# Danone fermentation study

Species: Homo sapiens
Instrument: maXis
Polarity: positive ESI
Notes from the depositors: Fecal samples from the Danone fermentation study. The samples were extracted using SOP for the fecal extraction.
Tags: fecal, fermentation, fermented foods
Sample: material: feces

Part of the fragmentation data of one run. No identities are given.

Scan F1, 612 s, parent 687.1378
major (over 33%) at m/z 687.139.
minor (up to 8%) at m/z 101.095; 117.093; 226.949; 247.834; 267.178; 305.871; 325.219; 438.287; 447.297; 563.387; 667.455; 667.784; 679.465; 684.465; 685.157; 685.434.

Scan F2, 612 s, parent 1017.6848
major (over 33%) at m/z 1017.685.
moderate (8 to 33%) at m/z 226.951; 994.691.
minor (up to 8%) at m/z 158.968; 184.890; 362.932; 430.918; 448.305; 679.465; 795.553; 939.263; 989.151; 995.184; 995.685; 995.753; 996.188; 1015.248; 1015.709.

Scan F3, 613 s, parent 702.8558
major (over 33%) at m/z 226.951; 430.914.
moderate (8 to 33%) at m/z 158.964; 294.942; 498.907; 566.889; 676.794; 677.133; 686.811; 699.468; 699.953.
minor (up to 8%) at m/z 90.977; 362.925; 365.134; 431.937; 698.426; 698.971; 700.806.

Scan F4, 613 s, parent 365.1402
major (over 33%) at m/z 365.136.
moderate (8 to 33%) at m/z 90.977; 158.964; 226.951.
minor (up to 8%) at m/z 92.979; 148.003; 159.967; 177.139; 217.007; 227.967; 228.961; 235.103; 243.105; 289.177; 302.110; 362.958; 363.164; 363.242.

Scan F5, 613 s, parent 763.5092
major (over 33%) at m/z 101.070; 226.949.
moderate (8 to 33%) at m/z 430.908; 686.790; 763.514.
minor (up to 8%) at m/z 101.046; 158.963; 352.900; 362.932; 420.883; 488.866; 687.123; 692.827; 698.955; 727.467; 744.498; 759.505; 760.462.

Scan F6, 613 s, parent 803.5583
major (over 33%) at m/z 226.952; 362.925; 803.553.
moderate (8 to 33%) at m/z 90.976; 158.964; 430.912; 498.897; 634.879; 687.143; 774.750; 800.890; 801.233; 801.506; 801.582.
minor (up to 8%) at m/z 162.998; 228.960; 445.275; 801.912.

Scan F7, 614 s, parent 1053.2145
major (over 33%) at m/z 226.950; 1017.681; 1018.189; 1018.697; 1019.209; 1019.707.
moderate (8 to 33%) at m/z 158.965; 1020.204.
minor (up to 8%) at m/z 177.016; 243.940; 294.941; 387.164; 422.873; 430.918; 777.810; 983.292; 1007.184; 1051.686.

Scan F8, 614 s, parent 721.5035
major (over 33%) at m/z 685.432.
moderate (8 to 33%) at m/z 226.953; 686.437; 721.508.
minor (up to 8%) at m/z 90.977; 135.001; 216.923; 327.083; 362.926; 439.204; 451.172; 495.265; 551.327; 663.448; 685.334; 686.799; 687.138; 695.794.

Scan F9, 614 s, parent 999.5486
major (over 33%) at m/z 337.104.
moderate (8 to 33%) at m/z 338.106; 685.435.
minor (up to 8%) at m/z 158.965; 200.949; 226.951; 337.042; 339.111; 430.917; 686.437; 687.441.

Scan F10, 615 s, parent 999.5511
major (over 33%) at m/z 337.104.
moderate (8 to 33%) at m/z 338.106; 685.435.
minor (up to 8%) at m/z 216.926; 226.951; 337.019; 339.115; 430.914; 686.436; 687.451; 999.554.

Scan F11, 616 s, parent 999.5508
major (over 33%) at m/z 337.104.
moderate (8 to 33%) at m/z 338.108; 685.437.
minor (up to 8%) at m/z 226.948; 333.207; 339.106; 686.440; 687.439; 999.544.

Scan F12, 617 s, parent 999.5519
major (over 33%) at m/z 337.105.
moderate (8 to 33%) at m/z 338.106; 685.437.
minor (up to 8%) at m/z 226.946; 338.056; 339.099; 686.437; 687.453; 999.564.

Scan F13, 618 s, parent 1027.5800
major (over 33%) at m/z 365.134.
moderate (8 to 33%) at m/z 226.953; 366.139; 685.442; 1025.646.
minor (up to 8%) at m/z 90.976; 158.961; 162.997; 217.940; 362.244; 362.922; 366.097; 367.139; 430.912; 447.906; 498.899; 686.433; 1027.578.

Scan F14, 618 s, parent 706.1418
major (over 33%) at m/z 226.949; 686.801; 687.139; 687.472.
moderate (8 to 33%) at m/z 158.963; 362.926; 365.134; 430.911; 687.804; 706.137.
minor (up to 8%) at m/z 227.954; 498.898; 566.885; 686.116; 686.461; 688.139; 688.483; 704.459.

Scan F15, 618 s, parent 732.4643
major (over 33%) at m/z 226.952; 430.910; 686.802; 687.138; 687.460; 688.440; 730.160; 730.490; 730.820.
moderate (8 to 33%) at m/z 158.964; 362.928; 524.820; 687.807; 690.446; 728.518; 728.966; 729.010; 729.497.

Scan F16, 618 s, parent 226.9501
major (over 33%) at m/z 90.976; 158.964.
minor (up to 8%) at m/z 90.955; 97.103; 144.102; 145.104; 158.997; 161.963; 226.953.

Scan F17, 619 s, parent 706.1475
major (over 33%) at m/z 686.803; 687.136; 687.471.
moderate (8 to 33%) at m/z 158.964; 226.951; 365.139; 430.911; 687.806; 688.135; 706.149.
minor (up to 8%) at m/z 294.938; 362.927; 498.901; 686.114; 686.446; 687.915; 688.466; 704.491.

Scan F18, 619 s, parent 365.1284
major (over 33%) at m/z 90.976; 158.964; 226.949.
moderate (8 to 33%) at m/z 227.955; 363.184; 363.233.
minor (up to 8%) at m/z 90.952; 115.136; 160.972; 162.994; 164.012; 184.887; 200.962; 229.102; 230.977; 244.113; 298.960; 332.032.

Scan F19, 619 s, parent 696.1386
major (over 33%) at m/z 226.951; 696.141.
moderate (8 to 33%) at m/z 158.961; 362.923; 555.718; 692.138; 692.451; 692.791; 693.422; 693.472; 693.593; 694.419; 694.496.
minor (up to 8%) at m/z 200.957; 294.941; 305.879; 383.266; 572.855.

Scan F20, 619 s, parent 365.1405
major (over 33%) at m/z 365.136.
moderate (8 to 33%) at m/z 90.977; 158.963; 226.951.
minor (up to 8%) at m/z 111.869; 159.058; 159.971; 229.040; 243.099; 294.119; 294.223; 317.028; 341.916; 361.137; 363.109; 363.179; 363.238.

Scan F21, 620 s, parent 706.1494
major (over 33%) at m/z 226.951; 686.803; 687.140; 687.474; 706.150.
moderate (8 to 33%) at m/z 158.965; 365.138; 430.913; 687.809; 704.475.
minor (up to 8%) at m/z 294.937; 362.931; 566.888; 686.889; 687.257; 687.760; 688.148; 702.463.

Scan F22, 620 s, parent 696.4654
major (over 33%) at m/z 226.953; 696.472.
moderate (8 to 33%) at m/z 90.977; 158.966; 216.922; 430.878; 693.488.
minor (up to 8%) at m/z 101.070; 226.914; 247.134; 311.307; 325.896; 336.920; 430.912; 464.241; 600.134; 692.452; 694.457.

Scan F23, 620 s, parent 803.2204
major (over 33%) at m/z 226.952; 803.216.
moderate (8 to 33%) at m/z 158.964; 362.929; 430.916; 498.902; 687.139; 799.542.
minor (up to 8%) at m/z 136.114; 140.142; 271.150; 566.875; 686.811; 687.475; 800.031; 800.486; 801.222; 801.570.

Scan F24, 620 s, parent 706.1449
major (over 33%) at m/z 226.951; 686.803; 687.134; 687.470; 706.141.
moderate (8 to 33%) at m/z 158.963; 365.135; 430.912; 687.809.
minor (up to 8%) at m/z 90.977; 200.954; 227.953; 294.938; 362.928; 566.877; 688.141; 703.831; 704.484.

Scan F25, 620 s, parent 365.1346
major (over 33%) at m/z 365.134.
moderate (8 to 33%) at m/z 90.976; 158.963; 226.950.
minor (up to 8%) at m/z 92.979; 162.998; 163.033; 207.913; 226.846; 229.039; 243.094; 294.943; 297.986; 298.979; 319.070; 322.990; 363.177; 363.254.

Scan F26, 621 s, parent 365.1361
major (over 33%) at m/z 365.135.
moderate (8 to 33%) at m/z 90.977; 158.963; 226.951.
minor (up to 8%) at m/z 91.980; 109.992; 158.923; 159.967; 163.001; 184.892; 197.974; 228.951; 229.016; 239.133; 298.980; 362.243; 363.155; 363.239.

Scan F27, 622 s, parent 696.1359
major (over 33%) at m/z 226.950; 696.131.
moderate (8 to 33%) at m/z 305.873; 430.910; 692.455; 692.805; 693.138; 693.459; 694.460.
minor (up to 8%) at m/z 158.958; 203.132; 311.296; 312.293; 313.194; 322.205; 420.864; 445.269; 532.919.

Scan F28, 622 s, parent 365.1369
major (over 33%) at m/z 365.135.
moderate (8 to 33%) at m/z 90.976; 158.963; 226.950.
minor (up to 8%) at m/z 87.082; 122.036; 167.068; 176.976; 197.001; 227.959; 230.986; 235.090; 243.097; 298.974; 349.318; 359.259; 363.170; 363.255.

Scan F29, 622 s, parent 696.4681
major (over 33%) at m/z 226.950; 696.471.
moderate (8 to 33%) at m/z 158.965; 693.472.
minor (up to 8%) at m/z 117.093; 135.000; 156.102; 230.009; 241.104; 291.213; 371.245; 675.470; 679.464; 692.466; 693.104; 693.540; 694.484; 694.817.

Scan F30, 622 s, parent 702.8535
major (over 33%) at m/z 226.950; 430.915.
moderate (8 to 33%) at m/z 158.964; 294.937; 362.922; 365.138; 431.911; 498.901; 698.816; 698.949; 699.443; 699.979; 700.446.
minor (up to 8%) at m/z 267.175; 438.290; 566.889; 669.428; 686.802.

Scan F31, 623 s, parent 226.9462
major (over 33%) at m/z 90.977; 158.964.
minor (up to 8%) at m/z 108.987; 117.979; 130.156; 144.103; 159.973.

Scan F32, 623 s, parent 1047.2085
major (over 33%) at m/z 1047.207.
moderate (8 to 33%) at m/z 226.950; 430.915; 1018.723; 1019.205; 1019.718; 1045.241.
minor (up to 8%) at m/z 101.073; 362.927; 365.128; 498.905; 805.806; 1017.698; 1018.196; 1023.689; 1024.199; 1044.060; 1044.728.

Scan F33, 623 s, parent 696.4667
major (over 33%) at m/z 696.469.
moderate (8 to 33%) at m/z 226.951; 362.931; 693.487; 694.826.
minor (up to 8%) at m/z 287.202; 352.238; 400.265; 409.280; 420.889; 496.326; 501.297; 504.361; 559.519; 654.537; 681.472; 692.759; 694.472.

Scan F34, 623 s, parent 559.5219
major (over 33%) at m/z 559.521.
moderate (8 to 33%) at m/z 226.951.
minor (up to 8%) at m/z 90.979; 158.965; 200.946; 270.228; 352.898; 354.891; 358.965; 385.970; 457.284; 459.909; 481.553; 515.310; 515.338; 516.315; 557.254; 557.484.

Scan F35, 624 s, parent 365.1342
major (over 33%) at m/z 365.135.
moderate (8 to 33%) at m/z 90.977; 158.962; 226.951.
minor (up to 8%) at m/z 91.973; 105.034; 137.055; 151.097; 159.965; 184.890; 226.911; 227.023; 227.944; 243.102; 244.089; 252.879; 362.166; 363.246.

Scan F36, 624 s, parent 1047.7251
major (over 33%) at m/z 1047.719.
moderate (8 to 33%) at m/z 226.950; 1018.707; 1019.223.
minor (up to 8%) at m/z 158.966; 163.004; 216.925; 227.951; 333.223; 362.927; 430.908; 770.848; 1020.203; 1024.221; 1024.693; 1044.224; 1044.732; 1045.830.

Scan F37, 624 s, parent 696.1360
major (over 33%) at m/z 226.951; 696.134.
moderate (8 to 33%) at m/z 87.044; 158.963; 200.949; 216.924; 559.523; 692.470; 692.785; 693.469; 694.486.
minor (up to 8%) at m/z 215.149; 284.910; 297.193; 337.105; 362.923; 438.279; 447.287.

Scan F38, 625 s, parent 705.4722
major (over 33%) at m/z 226.953; 687.140; 705.471.
moderate (8 to 33%) at m/z 158.963; 362.927; 365.141; 430.912; 686.804; 687.470.
minor (up to 8%) at m/z 87.045; 90.977; 363.931; 389.249; 429.284; 431.917; 498.906; 687.800; 703.814.

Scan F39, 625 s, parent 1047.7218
major (over 33%) at m/z 1047.721.
moderate (8 to 33%) at m/z 226.952; 1018.718; 1019.200.
minor (up to 8%) at m/z 90.977; 158.966; 175.131; 227.954; 298.968; 362.918; 430.905; 434.945; 1019.708; 1023.702; 1025.194; 1044.727; 1045.248; 1045.760.

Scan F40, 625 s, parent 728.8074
major (over 33%) at m/z 685.435; 686.440; 706.144; 706.487.
moderate (8 to 33%) at m/z 687.138; 687.437; 705.462; 705.808; 706.821.
minor (up to 8%) at m/z 226.949; 337.104; 686.816; 707.155; 707.495; 724.808; 725.158; 725.477; 725.828.

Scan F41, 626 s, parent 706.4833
major (over 33%) at m/z 706.484.
moderate (8 to 33%) at m/z 226.952; 686.801; 687.138.
minor (up to 8%) at m/z 87.045; 117.090; 158.966; 325.219; 362.927; 363.907; 365.136; 430.917; 686.120; 687.468; 687.804; 704.150; 704.485; 704.816.

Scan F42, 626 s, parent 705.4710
major (over 33%) at m/z 226.951; 705.472.
moderate (8 to 33%) at m/z 158.963; 362.924; 430.918; 686.801; 687.138; 687.464.
minor (up to 8%) at m/z 175.131; 296.194; 365.134; 447.294; 498.909; 687.801; 690.487; 703.504; 703.818.

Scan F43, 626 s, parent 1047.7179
major (over 33%) at m/z 1047.724.
moderate (8 to 33%) at m/z 226.950.
minor (up to 8%) at m/z 158.964; 362.925; 430.915; 437.871; 795.536; 1001.197; 1017.680; 1018.710; 1019.194; 1019.713; 1023.712; 1024.199; 1044.713; 1045.234; 1045.752; 1046.006.

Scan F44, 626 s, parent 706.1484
major (over 33%) at m/z 706.149.
minor (up to 8%) at m/z 158.965; 215.140; 226.951; 305.875; 331.209; 362.924; 365.139; 430.915; 431.911; 498.896; 566.885; 686.802; 687.143; 687.471; 687.801; 703.812; 704.491.

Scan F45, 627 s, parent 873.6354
major (over 33%) at m/z 559.518.
moderate (8 to 33%) at m/z 226.950; 560.521.
minor (up to 8%) at m/z 158.968; 212.156; 298.974; 337.103; 362.925; 430.912; 498.896; 560.433; 561.520; 566.886; 634.875; 702.870; 845.085; 849.575; 870.592.

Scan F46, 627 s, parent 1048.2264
major (over 33%) at m/z 1046.701; 1048.228.
minor (up to 8%) at m/z 87.048; 226.953; 430.911; 737.518; 930.109; 1018.698; 1019.202; 1020.220; 1023.689; 1024.201; 1044.230; 1044.753; 1045.236; 1045.737; 1046.277; 1046.574.

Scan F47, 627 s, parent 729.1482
major (over 33%) at m/z 685.439; 686.442; 706.150; 706.483; 706.822; 727.476.
moderate (8 to 33%) at m/z 158.965; 226.949; 687.447; 705.466; 705.799; 707.165; 707.486; 725.809.
minor (up to 8%) at m/z 430.917; 686.369; 688.450; 725.477.

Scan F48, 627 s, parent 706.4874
major (over 33%) at m/z 706.486.
minor (up to 8%) at m/z 87.046; 117.092; 226.951; 227.953; 267.176; 362.930; 365.134; 430.915; 467.308; 498.900; 686.811; 687.140; 687.473; 703.819; 704.491; 704.832; 704.980.

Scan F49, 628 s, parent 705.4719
major (over 33%) at m/z 226.953; 705.471.
moderate (8 to 33%) at m/z 158.965; 362.924; 430.917; 687.138.
minor (up to 8%) at m/z 90.977; 117.092; 227.956; 271.152; 365.134; 431.912; 498.903; 505.364; 566.887; 686.816; 687.471; 703.820.

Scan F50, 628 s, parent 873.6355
major (over 33%) at m/z 559.520; 560.522.
moderate (8 to 33%) at m/z 158.963; 226.950.
minor (up to 8%) at m/z 251.027; 294.944; 337.106; 339.170; 362.927; 392.967; 430.916; 498.898; 560.273; 561.523; 566.889; 586.410; 702.857; 843.547.

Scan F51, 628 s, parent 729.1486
major (over 33%) at m/z 685.437; 686.440; 706.154; 706.486; 706.822.
moderate (8 to 33%) at m/z 705.467; 705.806; 707.149; 707.487; 727.477.
minor (up to 8%) at m/z 213.106; 226.951; 687.434; 707.653; 725.488; 725.813; 726.146; 726.503.

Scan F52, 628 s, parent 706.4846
major (over 33%) at m/z 706.486.
minor (up to 8%) at m/z 87.044; 117.092; 226.951; 305.868; 362.923; 365.135; 430.911; 467.311; 621.424; 679.452; 686.806; 687.134; 687.472; 704.154; 704.488; 704.836; 704.964.

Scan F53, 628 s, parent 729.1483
major (over 33%) at m/z 685.437; 706.151; 706.485; 706.821; 707.157.
moderate (8 to 33%) at m/z 686.440; 687.443; 705.466; 705.806; 707.489; 725.829; 727.474.
minor (up to 8%) at m/z 226.949; 362.924; 685.359; 704.454; 706.401; 707.824.

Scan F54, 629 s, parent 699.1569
major (over 33%) at m/z 226.951; 430.914; 696.468; 696.804.
moderate (8 to 33%) at m/z 90.977; 99.081; 158.967; 244.169; 286.853; 313.194; 362.924; 447.294; 467.317; 496.826; 498.910; 695.484; 696.143; 696.649.

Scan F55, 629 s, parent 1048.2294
major (over 33%) at m/z 1048.232.
moderate (8 to 33%) at m/z 1046.708.
minor (up to 8%) at m/z 87.046; 226.951; 256.160; 294.935; 371.244; 430.908; 498.892; 677.444; 1023.699; 1024.195; 1025.190; 1045.245; 1045.753; 1046.238; 1046.539; 1046.602.

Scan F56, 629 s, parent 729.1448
major (over 33%) at m/z 685.436; 706.150; 706.486; 706.822; 707.152.
moderate (8 to 33%) at m/z 226.949; 686.440; 687.445; 705.474; 705.803; 707.485; 727.474.
minor (up to 8%) at m/z 184.891; 706.389; 706.741; 725.152; 725.502; 725.820.

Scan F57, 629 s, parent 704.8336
major (over 33%) at m/z 226.951; 430.912.
moderate (8 to 33%) at m/z 158.965; 213.113; 294.943; 305.871; 362.925; 389.249; 447.294; 467.808; 525.351; 563.379; 566.884; 619.410; 621.412; 679.464; 686.809; 704.832.

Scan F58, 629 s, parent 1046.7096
major (over 33%) at m/z 1046.701.
moderate (8 to 33%) at m/z 158.958; 226.952; 430.919; 795.552; 1024.198.
minor (up to 8%) at m/z 87.043; 281.800; 298.976; 362.925; 498.906; 737.499; 770.856; 906.827; 1018.725; 1025.203; 1044.214; 1044.722.

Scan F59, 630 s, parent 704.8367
major (over 33%) at m/z 226.951; 430.914; 704.838.
moderate (8 to 33%) at m/z 158.963; 244.164; 294.940; 302.218; 362.928; 365.135; 389.247; 447.292; 496.332; 498.898; 566.896; 679.463; 686.799; 699.161; 701.245.

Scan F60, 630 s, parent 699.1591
major (over 33%) at m/z 226.952; 362.922; 409.267; 430.914; 496.336; 696.133.
moderate (8 to 33%) at m/z 81.032; 117.092; 158.963; 244.167; 267.176; 305.872; 389.256; 447.297; 505.339; 560.520; 680.463; 696.470.

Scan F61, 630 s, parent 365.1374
major (over 33%) at m/z 365.137.
moderate (8 to 33%) at m/z 90.977; 158.963; 226.951.
minor (up to 8%) at m/z 91.979; 129.987; 159.963; 161.021; 162.995; 163.072; 181.902; 227.953; 228.936; 231.984; 243.100; 362.231; 363.195; 363.243.

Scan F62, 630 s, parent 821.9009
major (over 33%) at m/z 90.976; 158.964; 226.954; 362.926; 430.915; 706.487; 778.845; 802.901; 803.254; 803.565; 803.887.
moderate (8 to 33%) at m/z 185.121; 733.243; 751.539; 791.527; 803.840; 806.547; 819.685.

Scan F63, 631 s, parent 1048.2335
major (over 33%) at m/z 1048.230.
moderate (8 to 33%) at m/z 1046.704.
minor (up to 8%) at m/z 226.952; 362.924; 430.917; 1023.707; 1024.180; 1024.217; 1024.713; 1044.223; 1044.723; 1045.007; 1045.252; 1045.752; 1046.235; 1046.273; 1046.547; 1046.620.

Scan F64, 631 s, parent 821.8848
major (over 33%) at m/z 226.949; 803.222; 821.886.
moderate (8 to 33%) at m/z 430.915; 447.901; 685.423; 706.475; 706.816; 707.509; 786.020; 797.544; 802.889; 803.553; 803.905; 808.734; 812.058.
minor (up to 8%) at m/z 265.971; 817.561.

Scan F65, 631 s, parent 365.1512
major (over 33%) at m/z 90.977; 158.963; 226.951.
moderate (8 to 33%) at m/z 298.971; 363.244.
minor (up to 8%) at m/z 123.109; 125.021; 159.966; 162.999; 163.074; 176.973; 184.887; 227.958; 228.961; 243.105; 248.138; 362.245; 363.213.

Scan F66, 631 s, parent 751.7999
major (over 33%) at m/z 706.151; 706.484; 706.821; 748.505; 749.504.
moderate (8 to 33%) at m/z 158.964; 226.948; 243.940; 705.462; 707.150; 707.497; 709.372; 710.375; 711.380; 724.805; 749.841; 749.997; 750.171.

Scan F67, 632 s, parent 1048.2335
major (over 33%) at m/z 1048.231.
moderate (8 to 33%) at m/z 1046.701.
minor (up to 8%) at m/z 226.951; 430.914; 911.622; 1017.678; 1018.189; 1023.697; 1038.131; 1044.777; 1044.919; 1045.254; 1045.751; 1045.831; 1046.167; 1046.241; 1046.560; 1046.606.

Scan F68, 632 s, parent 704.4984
major (over 33%) at m/z 226.950; 362.927; 430.908.
moderate (8 to 33%) at m/z 117.090; 158.965; 267.180; 306.213; 365.134; 389.254; 438.286; 447.291; 498.900; 505.341; 566.888; 583.889; 621.415; 679.460; 704.491.

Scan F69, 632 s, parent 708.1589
major (over 33%) at m/z 706.150; 706.486.
minor (up to 8%) at m/z 705.470; 705.803; 706.371; 708.157.

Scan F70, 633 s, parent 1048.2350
major (over 33%) at m/z 1048.232.
moderate (8 to 33%) at m/z 1046.707.
minor (up to 8%) at m/z 158.964; 226.951; 430.912; 653.440; 1023.715; 1044.729; 1044.796; 1045.252; 1045.630; 1045.760; 1046.144; 1046.264; 1046.604.

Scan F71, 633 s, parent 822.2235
major (over 33%) at m/z 226.951; 803.571; 822.213.
moderate (8 to 33%) at m/z 216.923; 243.944; 377.888; 430.920; 515.888; 654.875; 706.487; 786.001; 802.874; 803.216; 809.174; 819.600; 819.885; 820.233; 820.556.

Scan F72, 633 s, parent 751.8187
major (over 33%) at m/z 226.950; 706.157; 706.490; 706.827; 707.154; 749.498; 749.846; 750.169.
moderate (8 to 33%) at m/z 158.964; 389.257; 437.196; 447.314; 709.378; 711.379; 725.836; 748.166; 748.838; 749.623.

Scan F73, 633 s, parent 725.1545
major (over 33%) at m/z 685.437; 706.151; 706.486; 706.820.
moderate (8 to 33%) at m/z 686.441; 707.158; 725.153.
minor (up to 8%) at m/z 226.953; 701.500; 705.467; 705.792; 705.966; 706.258; 706.733; 707.491; 707.537; 722.125; 723.517.

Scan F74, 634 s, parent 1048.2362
major (over 33%) at m/z 1048.237.
minor (up to 8%) at m/z 158.964; 226.954; 265.966; 430.915; 634.878; 679.467; 737.504; 1045.261; 1045.755; 1046.265; 1046.603; 1046.706.
